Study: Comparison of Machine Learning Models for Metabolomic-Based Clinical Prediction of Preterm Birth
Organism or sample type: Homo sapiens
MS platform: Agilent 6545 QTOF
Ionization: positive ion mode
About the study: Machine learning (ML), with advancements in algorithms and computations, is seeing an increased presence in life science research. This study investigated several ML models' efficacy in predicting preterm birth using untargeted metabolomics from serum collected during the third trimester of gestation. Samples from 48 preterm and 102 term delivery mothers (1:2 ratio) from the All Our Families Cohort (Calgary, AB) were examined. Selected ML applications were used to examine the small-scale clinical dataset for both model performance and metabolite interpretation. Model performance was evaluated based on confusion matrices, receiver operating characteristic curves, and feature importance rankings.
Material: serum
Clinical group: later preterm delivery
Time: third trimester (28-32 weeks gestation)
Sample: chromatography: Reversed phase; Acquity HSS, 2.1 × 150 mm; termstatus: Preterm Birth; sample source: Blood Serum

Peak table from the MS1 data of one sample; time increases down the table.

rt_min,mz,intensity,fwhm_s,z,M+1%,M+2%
7.43,141.581,3.7e2,5,-,-,-
7.43,326.116,3.5e2,3,-,-,-
7.43,287.132,3.4e2,2,-,-,-
7.43,192.944,2.9e2,3,-,-,-
7.43,702.190,2.9e2,2,-,-,-
7.43,410.069,2.9e2,3,-,-,-
7.43,260.932,2.8e2,3,-,-,-
7.44,371.097,1.4e3,4,-,-,-
7.44,405.078,1.3e3,5,-,-,-
7.44,481.273,1.1e3,3,-,-,-
7.44,190.001,1.0e3,4,-,-,-
7.44,512.203,8.1e2,3,-,-,-
7.44,183.069,7.9e2,4,-,-,-
7.44,475.256,6.8e2,3,-,-,-
7.44,369.188,6.8e2,5,-,-,-
7.44,482.738,6.4e2,2,2,49,-
7.44,366.181,5.7e2,4,-,-,-
7.44,305.911,4.7e2,5,-,-,-
7.44,191.996,4.5e2,5,-,-,-
7.44,145.122,4.3e2,2,-,-,-
7.44,606.238,4.1e2,3,-,-,-
7.44,589.248,3.9e2,2,-,-,-
7.44,98.975,3.8e2,6,-,-,-
7.44,439.084,3.2e2,2,-,-,-
7.44,283.129,3.0e2,2,-,-,-
7.44,461.267,1.4e3,3,-,-,-
7.44,339.219,1.3e3,3,2,61,-
7.44,257.106,7.9e2,3,-,-,-
7.44,319.082,7.7e2,4,-,-,-
7.44,288.289,5.4e2,4,-,-,-
7.44,223.049,4.6e2,3,-,-,-
7.44,179.070,3.8e2,4,-,-,-
7.44,511.233,3.3e2,2,-,-,-
7.44,387.062,2.5e2,3,-,-,-
7.45,276.156,7.4e2,4,-,-,-
7.45,364.116,6.8e2,4,-,-,-
7.45,293.172,6.4e2,8,-,-,-
7.45,247.619,4.6e2,3,-,-,-
7.45,156.051,4.2e2,6,-,-,-
7.45,307.150,4.0e2,8,-,-,-
7.45,226.951,3.4e2,13,-,-,-
7.45,321.165,2.7e2,2,-,-,-
7.45,86.517,4.2e2,4,-,-,-
7.45,376.184,3.0e2,2,-,-,-
7.46,251.161,3.4e2,3,-,-,-
7.46,473.065,3.2e2,4,-,-,-
7.46,361.126,3.1e2,4,-,-,-
7.47,245.115,1.0e3,4,-,-,-
7.47,281.135,4.0e2,6,-,-,-
7.47,290.268,1.2e3,4,-,-,-
7.47,385.182,5.6e2,8,-,-,-
7.47,313.197,4.3e2,5,-,-,-
7.47,343.207,3.9e2,7,-,-,-
7.48,279.155,4.6e2,7,-,-,-
7.48,387.235,3.4e2,5,-,-,-
7.49,235.130,3.4e2,3,-,-,-
7.50,140.068,8.9e2,12,-,-,-
7.50,310.200,5.4e2,4,-,-,-
7.50,421.181,3.0e2,3,-,-,-
7.50,237.146,1.1e3,4,-,-,-
7.50,293.135,5.5e2,6,-,-,-
7.50,359.203,5.5e2,5,-,-,-
7.50,315.176,5.0e2,5,-,-,-
7.50,311.145,4.6e2,10,-,-,-
7.50,295.187,3.0e2,3,-,-,-
7.51,263.161,7.0e2,5,-,-,-
7.51,249.145,3.6e2,17,-,-,-
7.51,295.151,2.8e2,6,-,-,-
7.52,243.158,6.5e2,3,-,-,-
7.52,167.013,3.9e2,5,-,-,-
7.53,462.780,4.3e2,10,-,-,-
7.53,403.229,3.7e2,7,-,-,-
7.54,484.292,8.6e2,9,-,-,-
7.54,211.130,5.6e2,4,-,-,-
7.54,233.105,4.4e2,3,-,-,-
7.54,243.941,3.3e2,4,-,-,-
7.55,337.161,7.8e2,5,-,-,-
7.55,572.846,2.5e2,3,-,-,-
7.55,418.253,8.5e2,10,2,50,-
7.55,550.330,5.0e2,11,2,57,-
7.55,440.767,4.5e2,8,-,-,-
7.55,506.806,4.0e2,9,-,-,-
7.55,182.984,3.2e2,3,-,-,-
7.56,528.318,7.2e2,8,2,47,-
7.56,367.210,5.7e2,4,-,-,-
7.56,184.169,8.2e2,4,-,-,-
7.56,212.088,3.0e2,2,-,-,-
7.57,440.265,8.8e2,9,-,-,-
7.57,272.257,7.0e2,4,-,-,-
7.57,393.187,4.4e2,3,-,-,-
7.57,110.008,3.5e2,7,-,-,-
7.57,594.357,3.1e2,3,-,-,-
7.58,462.279,8.1e2,11,-,-,-
7.58,506.305,7.2e2,10,-,-,-
7.58,374.226,5.5e2,9,-,-,-
7.58,484.794,4.7e2,11,-,-,-
7.59,396.240,8.4e2,9,-,-,-
7.59,572.344,4.3e2,7,-,-,-
7.59,158.154,9.7e2,3,-,-,-
7.59,725.464,3.5e2,3,-,-,-
7.60,681.437,3.5e2,9,-,-,-
7.60,769.490,2.6e2,3,-,-,-
7.60,239.125,1.0e3,4,-,-,-
7.60,148.562,5.2e2,2,-,-,-
7.60,309.145,4.5e2,6,-,-,-
7.60,302.214,4.3e2,3,-,-,-
7.60,261.106,4.2e2,4,-,-,-
7.60,220.934,3.2e2,2,-,-,-
7.61,289.177,3.1e2,2,-,-,-
7.62,199.132,3.7e2,3,-,-,-
7.62,100.076,3.3e2,3,-,-,-
7.63,64.016,3.7e2,3,-,-,-
7.64,409.218,5.7e2,4,-,-,-
7.64,367.171,3.0e2,2,-,-,-
7.64,104.008,2.8e2,2,-,-,-
7.64,243.941,2.6e2,2,-,-,-
7.65,421.182,2.9e2,2,-,-,-
7.65,335.181,5.6e2,4,-,-,-
7.65,87.925,2.8e2,4,-,-,-
7.66,158.002,4.1e2,51,-,-,-
7.66,304.285,4.0e2,2,-,-,-
7.66,288.289,6.6e2,4,-,-,-
7.67,286.143,9.6e2,4,-,-,-
7.67,145.035,3.8e2,7,-,-,-
7.67,177.006,3.5e2,12,-,-,-
7.67,447.256,2.9e2,3,-,-,-
7.68,98.096,3.4e2,3,-,-,-
7.68,244.263,8.4e2,3,-,-,-
7.68,277.141,5.6e2,5,-,-,-
7.68,385.180,3.3e2,3,-,-,-
7.68,106.005,2.4e2,2,-,-,-
7.69,315.215,3.7e2,2,-,-,-
7.69,263.160,3.4e2,4,-,-,-
7.69,100.076,2.7e2,3,-,-,-
7.70,289.141,4.0e2,2,-,-,-
7.70,267.156,3.5e2,4,-,-,-
7.70,192.942,2.9e2,6,-,-,-
7.70,201.978,2.7e2,4,-,-,-
7.70,203.104,5.6e2,3,-,-,-
7.70,252.183,3.8e2,6,-,-,-
7.71,268.187,1.4e3,8,-,-,-
7.71,285.257,1.2e3,3,-,-,-
7.71,206.117,5.0e2,4,-,-,-
7.71,343.295,4.4e2,2,-,-,-
7.72,519.291,3.2e2,2,-,-,-
7.72,145.035,2.9e2,3,-,-,-
7.72,253.140,6.2e2,4,-,-,-
7.73,279.155,7.1e2,5,-,-,-
7.73,231.063,4.8e2,3,-,-,-
7.73,104.008,3.5e2,4,-,-,-
7.73,237.146,4.6e2,9,-,-,-
7.75,208.133,9.7e2,4,-,-,-
7.75,271.189,9.0e2,3,-,-,-
7.75,289.200,7.8e2,3,-,-,-
7.75,259.093,6.0e2,4,-,-,-
7.75,122.097,3.9e2,38,-,-,-
7.75,243.940,3.1e2,4,-,-,-
7.75,451.229,9.8e2,4,-,-,-
7.75,281.172,3.5e2,2,-,-,-
7.75,397.182,3.1e2,5,-,-,-
7.75,315.216,2.8e2,2,-,-,-
7.76,304.284,1.4e3,4,1,17,-
7.76,180.101,7.9e2,3,-,-,-
7.76,184.591,5.2e2,3,-,-,-
7.77,110.008,3.6e2,7,-,-,-
7.78,441.208,4.2e2,3,-,-,-
7.78,321.145,3.8e2,3,-,-,-
7.79,302.268,5.6e2,5,-,-,-
7.79,263.161,5.3e2,8,-,-,-
7.79,363.212,3.4e2,3,-,-,-
7.81,255.167,5.6e2,4,-,-,-
7.81,277.921,3.3e2,7,-,-,-
7.81,192.942,3.3e2,4,-,-,-
7.82,159.963,2.6e2,12,-,-,-
7.83,242.284,5.0e2,3,-,-,-
7.83,281.171,3.8e2,14,-,-,-
7.83,145.034,3.3e2,2,-,-,-
7.83,214.253,3.2e2,6,-,-,-
7.84,405.187,1.2e3,3,-,-,-
7.84,160.957,9.0e2,115,-,-,-
7.84,180.136,1.1e3,4,-,-,-
7.84,344.278,3.6e2,3,-,-,-
7.84,70.494,3.5e2,2,-,-,-
7.84,484.258,2.5e2,5,-,-,-
7.85,226.951,2.7e2,2,-,-,-
7.86,92.503,2.6e2,2,-,-,-
7.86,253.177,1.0e3,4,-,-,-
7.86,483.254,9.4e2,9,-,-,-
7.86,251.124,6.6e2,4,-,-,-
7.86,601.365,4.1e2,7,-,-,-
7.87,250.113,5.4e2,3,-,-,-
7.87,411.197,4.9e2,2,-,-,-
7.88,579.361,5.2e2,11,-,-,-
7.88,943.989,3.1e2,15,-,-,-
7.88,100.076,2.6e2,4,-,-,-
7.88,535.337,7.7e2,11,-,-,-
7.88,286.273,3.8e2,6,-,-,-
7.88,103.955,3.4e2,8,-,-,-
7.88,601.866,3.2e2,3,-,-,-
7.90,447.289,1.4e3,10,1,20,-
